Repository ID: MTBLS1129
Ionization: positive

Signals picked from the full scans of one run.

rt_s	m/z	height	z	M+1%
422	503.282	2.6e3	-	-
422	510.769	2.4e3	-	-
423	514.332	1.1e4	2	62
423	530.379	9.2e3	-	-
423	541.294	8.2e3	2	52
423	531.308	7.0e3	2	51
423	273.670	6.8e3	-	-
423	291.646	4.3e3	-	-
423	177.956	3.8e3	-	-
423	533.808	2.9e3	-	-
423	794.995	2.9e3	2	79
423	526.023	1.8e4	-	-
423	282.673	1.6e4	2	29
423	546.774	1.5e4	-	-
423	646.277	1.5e4	1	48
423	370.365	9.0e3	1	21
423	291.169	6.9e3	-	-
423	303.191	6.0e3	2	41
423	515.343	4.2e3	-	-
423	294.692	3.3e3	-	-
423	805.026	2.8e3	2	112
423	388.206	2.5e3	2	48
423	491.793	2.4e3	2	65
423	323.639	1.3e4	2	31
423	625.312	1.1e4	-	-
423	294.186	7.7e3	-	-
423	592.345	7.4e3	1	39
423	614.337	6.1e3	1	32
423	535.356	6.1e3	2	76
423	332.626	5.7e3	-	-
423	552.331	5.3e3	2	52
423	315.650	5.1e3	2	48
423	604.307	2.8e3	-	-
423	324.638	2.4e3	-	-
424	517.371	1.0e4	1	24
424	626.300	6.1e3	-	-
424	554.333	5.2e3	2	62
424	630.303	3.7e3	-	-
424	312.156	2.8e3	-	-
424	299.655	2.7e3	-	-
424	375.213	2.6e3	-	-
424	632.945	2.5e3	2	63
424	311.163	5.3e3	-	-
424	332.133	3.5e3	-	-
424	495.389	3.0e3	-	-
424	333.623	2.8e3	-	-
424	372.271	2.7e3	-	-
424	735.416	1.0e4	1	44
424	442.388	6.2e3	1	29
425	473.344	1.9e4	1	19
425	451.361	5.8e3	-	-
425	496.422	2.5e3	-	-
425	396.382	4.9e3	1	28
425	501.341	3.7e3	-	-
426	475.280	7.0e3	1	24
426	445.338	2.8e3	-	-
426	407.335	1.1e4	-	-
426	427.307	3.6e3	-	-
426	549.251	2.9e3	-	-
426	424.363	1.2e4	1	24
426	372.276	3.5e3	2	31
426	91.008	2.5e3	-	-
426	266.935	2.4e3	-	-
427	363.311	8.1e3	1	24
427	371.766	6.5e3	2	53
427	143.995	5.8e3	-	-
427	385.291	1.4e4	1	19
427	341.266	7.8e3	-	-
427	570.472	6.8e3	1	31
427	217.107	6.0e3	-	-
427	297.240	3.8e3	-	-
427	239.969	3.4e3	-	-
428	530.320	1.5e4	1	23
428	273.646	8.5e3	2	30
428	367.324	6.2e3	-	-
428	490.329	5.7e3	1	28
428	503.245	4.8e3	-	-
428	255.945	3.7e3	-	-
428	724.531	3.5e3	-	-
428	367.317	5.6e3	1	27
428	221.120	4.8e3	-	-
428	403.282	1.1e4	1	27
428	237.219	3.5e3	-	-
428	329.269	2.7e3	-	-
428	487.238	2.4e3	-	-
429	286.681	4.7e3	1	26
429	311.258	4.2e3	-	-
429	588.340	3.5e3	-	-
429	437.195	3.3e3	-	-
429	513.296	3.3e3	1	31
429	238.943	2.4e3	-	-
429	550.625	1.8e4	-	-
429	634.337	9.9e3	1	32
429	450.308	5.5e3	-	-
429	295.677	3.5e3	-	-
429	336.647	3.4e3	-	-
429	445.331	2.9e3	-	-
429	400.304	2.7e3	-	-
429	239.962	3.3e3	-	-
429	651.331	2.9e3	1	42
430	124.959	3.2e3	-	-
430	166.106	2.7e3	-	-
430	232.890	2.4e3	-	-
430	165.989	8.8e3	-	-
430	398.762	3.4e3	-	-
431	217.104	6.1e3	-	-
431	229.139	5.0e3	-	-
431	516.389	2.5e3	-	-
431	125.087	6.7e3	-	-
431	412.777	4.2e3	-	-
431	445.338	2.7e3	-	-
431	507.270	2.5e3	-	-
431	359.237	2.4e3	-	-
431	372.274	3.7e3	-	-
432	706.523	4.0e3	-	-
432	472.362	3.8e3	-	-
432	156.041	2.5e3	-	-
432	713.437	2.4e3	-	-
432	341.178	1.5e4	1	20
432	325.199	2.8e3	-	-
432	549.299	2.4e3	-	-
433	341.304	9.0e3	1	24
433	359.151	4.9e3	1	22
433	285.221	4.3e3	-	-
433	282.635	6.8e3	2	57
433	484.250	9.7e3	-	-
433	781.552	8.0e3	-	-
433	253.652	6.7e3	2	28
433	534.304	6.5e3	1	36
433	567.272	5.2e3	1	39
433	778.538	4.5e3	1	47
433	478.327	4.3e3	-	-
433	300.289	3.9e3	-	-
433	603.924	2.7e3	2	119
433	798.537	2.4e3	-	-
433	466.832	1.7e4	1	24
433	485.302	1.6e4	2	55
433	735.416	1.6e4	1	35
433	752.516	7.9e3	1	36
433	832.585	6.6e3	1	44
433	502.260	5.4e3	1	20
433	265.166	4.3e3	2	44
433	807.569	3.9e3	-	-
433	282.140	3.9e3	-	-
433	762.602	3.2e3	-	-
433	477.314	3.1e3	2	54
433	666.473	2.9e3	-	-
433	893.557	2.7e3	1	40
433	604.202	2.7e3	-	-
433	263.237	2.6e3	-	-
433	244.651	2.5e3	-	-
433	754.535	2.5e3	-	-
433	488.538	2.4e3	-	-
434	522.247	1.5e4	1	26
434	445.268	1.2e4	-	-
434	548.295	9.7e3	-	-
434	312.325	8.1e3	1	19
434	448.315	6.8e3	-	-
434	832.577	6.6e3	-	-
434	261.646	5.1e3	-	-
434	564.262	5.1e3	1	45
434	392.290	4.9e3	1	25
434	867.540	4.0e3	1	43
434	969.594	3.4e3	1	62
434	337.275	3.3e3	-	-
434	828.549	3.0e3	1	43
434	741.532	2.8e3	1	65
434	479.247	2.7e3	-	-
434	244.654	2.5e3	-	-
434	446.277	2.4e3	1	47
434	507.239	2.3e3	-	-
434	530.357	1.1e4	1	25
434	388.391	7.1e3	1	25
434	282.143	3.9e3	-	-
434	294.621	2.6e3	-	-
434	273.663	3.7e3	-	-
434	274.168	3.0e3	-	-
435	733.400	6.8e3	1	43
435	463.244	4.5e3	-	-
435	287.236	3.4e3	-	-
435	441.779	2.7e3	-	-
435	209.622	2.4e3	-	-
435	379.282	1.9e4	1	22
435	401.266	1.5e4	1	23
435	533.388	1.2e4	-	-
435	274.673	6.7e3	2	31
435	437.188	3.3e3	-	-
435	166.102	2.8e3	-	-
435	478.388	8.2e3	1	26
436	753.526	2.5e3	-	-
436	485.112	2.0e4	1	42
436	445.120	3.5e3	1	35
436	400.304	2.9e3	-	-
437	752.526	5.2e3	-	-
437	279.233	5.3e3	-	-
437	496.339	2.4e3	-	-
438	751.412	4.5e3	-	-
438	359.244	2.6e3	-	-
439	124.962	2.7e3	-	-
439	812.608	2.6e3	-	-
